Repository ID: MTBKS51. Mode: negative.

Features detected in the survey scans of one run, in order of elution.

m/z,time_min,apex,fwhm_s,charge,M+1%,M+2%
150.906,0.04,7.6e0,4,-,-,-
162.976,0.07,1.2e1,3,-,-,-
162.891,0.07,8.1e0,4,-,-,-
343.789,0.07,2.0e0,4,-,-,-
118.992,0.10,1.1e1,8,-,-,-
160.898,0.10,6.1e0,2,-,-,-
116.927,0.12,1.8e1,8,-,-,-
178.972,0.12,1.6e1,6,-,-,-
183.013,0.12,1.6e1,13,-,-,-
469.779,0.13,1.0e1,3,-,-,-
146.933,0.15,2.0e1,6,-,-,-
134.869,0.15,4.1e0,8,-,-,-
206.969,0.16,2.1e1,5,-,-,-
180.901,0.16,8.1e0,5,-,-,-
334.788,0.16,4.1e0,4,-,-,-
150.914,0.18,5.1e0,8,-,-,-
118.937,0.19,2.0e0,3,-,-,-
103.917,0.20,1.0e1,5,-,-,-
101.945,0.20,5.1e0,4,-,-,-
145.930,0.21,8.3e0,4,-,-,-
500.747,0.21,2.0e0,3,-,-,-
132.871,0.22,5.1e0,3,-,-,-
229.022,0.22,5.1e0,4,-,-,-
129.879,0.22,4.1e0,5,-,-,-
128.931,0.22,3.0e0,3,-,-,-
146.936,0.24,1.5e1,4,-,-,-
190.927,0.25,2.2e1,6,-,-,-
161.897,0.25,5.1e0,7,-,-,-
118.994,0.26,8.1e0,6,-,-,-
144.887,0.26,5.1e0,4,-,-,-
160.888,0.26,4.1e0,4,-,-,-
100.932,0.27,5.1e0,3,-,-,-
190.919,0.29,1.5e1,4,-,-,-
424.770,0.29,5.1e0,6,-,-,-
162.983,0.30,1.5e1,4,-,-,-
162.896,0.30,7.1e0,3,-,-,-
117.931,0.30,6.1e0,4,-,-,-
134.986,0.30,1.5e1,10,-,-,-
352.864,0.31,8.4e0,5,-,-,-
105.932,0.31,4.1e0,2,-,-,-
206.968,0.32,2.4e1,3,-,-,-
178.976,0.32,1.4e1,3,-,-,-
218.864,0.32,1.3e1,6,-,-,-
190.930,0.34,1.8e1,4,-,-,-
278.849,0.34,2.0e0,4,-,-,-
570.712,0.36,3.0e0,4,-,-,-
129.883,0.36,2.0e0,3,-,-,-
116.927,0.37,1.7e1,7,-,-,-
620.015,0.37,3.0e0,7,-,-,-
128.922,0.38,4.1e0,6,-,-,-
307.850,0.39,6.1e0,6,-,-,-
105.934,0.39,5.1e0,5,-,-,-
142.893,0.40,2.0e0,4,-,-,-
118.990,0.42,8.1e0,3,-,-,-
173.872,0.43,1.5e1,3,-,-,-
172.860,0.43,3.0e0,5,-,-,-
156.889,0.45,5.1e0,6,-,-,-
162.888,0.46,8.2e0,4,-,-,-
100.937,0.46,4.1e0,6,-,-,-
161.898,0.47,4.1e0,5,-,-,-
145.935,0.48,4.4e0,4,-,-,-
206.970,0.49,2.5e1,7,-,-,-
134.986,0.49,1.3e1,9,-,-,-
162.891,0.49,8.1e0,9,-,-,-
116.927,0.52,1.3e1,5,-,-,-
158.885,0.52,1.0e1,4,-,-,-
175.875,0.52,4.1e0,4,-,-,-
164.899,0.52,2.0e0,5,-,-,-
217.857,0.53,1.2e1,4,-,-,-
173.868,0.54,1.3e1,9,-,-,-
235.919,0.54,6.1e0,3,-,-,-
150.908,0.54,5.6e0,5,-,-,-
132.866,0.58,3.0e0,7,-,-,-
146.939,0.59,1.4e1,3,-,-,-
103.923,0.59,1.1e1,12,-,-,-
114.935,0.59,3.0e0,5,-,-,-
178.833,0.60,4.1e0,7,-,-,-
117.933,0.61,3.0e0,8,-,-,-
190.926,0.62,1.9e1,13,-,-,-
129.878,0.62,6.1e0,4,-,-,-
138.025,0.62,2.0e0,5,-,-,-
146.934,0.63,1.5e1,12,-,-,-
102.947,0.63,2.6e1,13,-,-,-
156.892,0.63,8.1e0,4,-,-,-
128.922,0.63,5.1e0,4,-,-,-
206.912,0.63,2.0e0,5,-,-,-
118.991,0.66,2.3e1,3,-,-,-
206.969,0.67,3.5e1,4,-,-,-
162.979,0.67,3.1e1,3,-,-,-
134.988,0.67,2.8e1,3,-,-,-
160.894,0.67,9.1e0,9,-,-,-
183.009,0.68,1.8e1,6,-,-,-
680.788,0.71,3.5e1,2,-,-,-
175.960,0.72,3.5e1,4,-,-,-
1253.690,0.72,3.3e1,3,-,-,-
1281.649,0.72,2.8e1,3,-,-,-
1592.629,0.72,2.6e1,3,-,-,-
809.765,0.72,2.5e1,3,-,-,-
864.785,0.73,3.9e1,4,-,-,-
422.875,0.73,3.7e1,4,-,-,-
880.775,0.74,3.4e1,3,-,-,-
1108.748,0.74,3.3e1,3,-,-,-
1166.671,0.74,2.8e1,3,-,-,-
246.951,0.75,3.4e1,5,-,-,-
153.997,0.87,2.6e1,4,-,-,-
124.981,0.89,3.6e1,4,-,-,-
122.894,0.90,7.5e0,3,-,-,-
209.945,0.90,2.0e1,3,-,-,-
269.050,0.90,9.1e0,3,-,-,-
195.904,0.91,2.5e1,4,-,-,-
225.923,0.92,2.4e1,3,-,-,-
549.039,0.93,4.0e1,5,-,-,-
137.916,0.94,3.2e1,3,-,-,-
161.044,0.95,3.7e1,2,-,-,-
542.132,0.95,2.5e1,3,-,-,-
117.018,0.95,2.3e1,6,-,-,-
378.001,0.96,3.4e1,2,-,-,-
458.010,0.96,2.8e1,4,-,-,-
457.000,0.96,3.1e1,4,-,-,-
678.928,0.98,3.5e1,3,-,-,-
700.971,0.99,3.6e1,6,-,-,-
567.034,1.00,3.8e1,8,-,-,-
492.987,1.01,3.0e1,8,-,-,-
945.095,1.01,2.4e1,4,-,-,-
649.005,1.02,1.7e1,4,-,-,-
861.146,1.02,1.5e1,3,-,-,-
168.891,1.02,1.2e1,5,-,-,-
371.775,1.02,1.2e1,5,-,-,-
654.024,1.03,8.1e0,3,-,-,-
234.882,1.04,1.5e1,3,-,-,-
101.022,1.04,1.4e1,7,-,-,-
383.762,1.04,1.3e1,7,-,-,-
116.927,1.04,1.3e1,5,-,-,-
614.961,1.05,2.0e1,3,-,-,-
162.835,1.05,1.3e1,3,-,-,-
406.762,1.05,1.2e1,7,-,-,-
209.060,1.06,3.8e1,6,-,-,-
173.005,1.06,3.5e1,13,-,-,-
741.131,1.06,1.4e1,5,-,-,-
286.800,1.07,3.0e1,9,-,-,-
618.955,1.08,2.0e1,5,-,-,-
224.880,1.08,1.6e1,3,-,-,-
688.990,1.08,5.1e0,3,-,-,-
639.061,1.10,1.2e1,7,-,-,-
145.011,1.10,1.1e1,5,-,-,-
358.893,1.10,1.1e1,6,-,-,-
549.039,1.11,1.7e1,5,-,-,-
417.943,1.12,2.3e1,4,-,-,-
604.983,1.12,9.1e0,3,-,-,-
151.890,1.12,7.1e0,6,-,-,-
621.816,1.12,6.1e0,4,-,-,-
152.896,1.13,2.5e1,5,-,-,-
168.894,1.13,1.1e1,4,-,-,-
440.027,1.14,5.1e0,3,-,-,-
539.132,1.15,1.9e1,5,-,-,-
322.852,1.15,1.9e1,4,-,-,-
116.930,1.16,1.9e1,7,-,-,-
535.849,1.16,5.1e0,3,-,-,-
111.006,1.17,9.1e0,9,-,-,-
611.128,1.17,8.6e0,3,-,-,-
162.889,1.18,5.1e0,6,-,-,-
210.086,1.18,2.3e1,9,-,-,-
690.093,1.18,6.1e0,7,-,-,-
179.049,1.19,2.4e1,9,-,-,-
308.076,1.19,2.0e1,5,-,-,-
479.946,1.19,1.8e1,7,-,-,-
188.999,1.19,1.5e1,3,-,-,-
160.004,1.19,1.3e1,9,-,-,-
495.906,1.19,1.1e1,4,-,-,-
289.926,1.20,8.0e0,9,-,-,-
168.889,1.20,5.1e0,6,-,-,-
457.959,1.21,3.0e1,4,-,-,-
112.986,1.21,1.7e1,5,-,-,-
145.009,1.21,1.3e1,5,-,-,-
325.906,1.21,1.2e1,5,-,-,-
159.885,1.21,6.1e0,4,-,-,-
401.948,1.22,1.4e1,6,-,-,-
116.924,1.22,1.2e1,8,-,-,-
117.928,1.22,5.1e0,4,-,-,-
173.003,1.23,2.0e1,5,-,-,-
603.004,1.23,1.9e1,8,-,-,-
230.954,1.23,1.0e1,7,-,-,-
644.156,1.23,1.4e1,3,-,-,-
444.978,1.23,8.1e0,6,-,-,-
143.996,1.23,4.1e0,3,-,-,-
567.042,1.24,1.6e1,5,-,-,-
281.090,1.24,9.3e0,3,-,-,-
135.030,1.24,5.8e0,3,-,-,-
281.079,1.25,1.0e1,5,-,-,-
431.955,1.25,6.1e0,5,-,-,-
140.974,1.25,4.1e0,4,-,-,-
137.010,1.26,3.6e1,5,-,-,-
643.149,1.26,2.9e1,3,-,-,-
341.110,1.29,3.1e1,8,-,-,-
116.071,1.30,1.0e1,2,-,-,-
112.989,1.31,9.1e0,2,-,-,-
146.042,1.31,9.1e0,4,-,-,-
163.057,1.32,2.2e1,3,-,-,-
188.050,1.32,1.1e1,3,-,-,-
101.025,1.33,1.1e1,4,-,-,-
